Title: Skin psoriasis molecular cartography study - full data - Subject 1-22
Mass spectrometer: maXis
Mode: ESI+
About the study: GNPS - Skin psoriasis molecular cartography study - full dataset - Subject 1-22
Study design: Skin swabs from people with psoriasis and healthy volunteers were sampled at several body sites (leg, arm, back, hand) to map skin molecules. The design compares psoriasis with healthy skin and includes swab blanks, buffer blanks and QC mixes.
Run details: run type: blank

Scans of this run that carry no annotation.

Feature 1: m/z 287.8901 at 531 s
146.882 38
170.098 50
172.857 98
174.860 46
200.872 97
202.884 61
205.945 45
208.893 101
214.886 36
217.893 44
218.863 75
226.896 379
227.114 45
237.885 32
238.892 58
245.897 55
246.865 74
247.867 55
254.891 256
261.902 69
264.870 121
265.010 68
271.865 59
280.820 43
281.894 63
282.884 999
283.881 43
284.884 97

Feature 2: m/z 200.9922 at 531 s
113.966 142
114.959 46
115.979 514
116.972 46
133.988 198
148.971 178
159.970 880
177.957 122
177.979 999
178.975 907
195.983 201
196.967 234
200.990 191

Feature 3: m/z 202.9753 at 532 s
90.961 252
116.975 153
141.970 386
159.988 193
160.963 257
176.977 356
177.981 490
178.976 999
188.993 183
202.972 445

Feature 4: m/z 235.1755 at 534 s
86.097 999
87.102 477
151.934 271
177.055 322
192.943 342
194.958 271
200.923 361
210.958 348
212.951 264
225.886 277

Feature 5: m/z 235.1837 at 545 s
86.094 172
184.962 28
192.952 31
201.922 29
207.954 22
228.968 23
229.950 25
229.992 9
235.180 999

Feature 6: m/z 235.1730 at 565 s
86.094 999
192.950 254
229.917 268
229.948 182
229.992 77

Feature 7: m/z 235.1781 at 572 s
86.094 201
87.099 40
162.104 51
185.924 23
194.950 12
212.952 22
212.975 22
213.922 38
231.927 23
235.182 999

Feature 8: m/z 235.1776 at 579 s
86.093 169
161.060 34
202.977 45
212.959 32
213.896 51
217.107 69
229.987 56
231.933 43
235.181 999

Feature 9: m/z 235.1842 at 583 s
86.096 135
172.975 42
187.996 43
194.135 10
210.950 14
217.103 25
235.181 999

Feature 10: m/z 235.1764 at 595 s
86.096 151
207.054 49
214.015 38
218.112 41
230.979 38
235.179 999
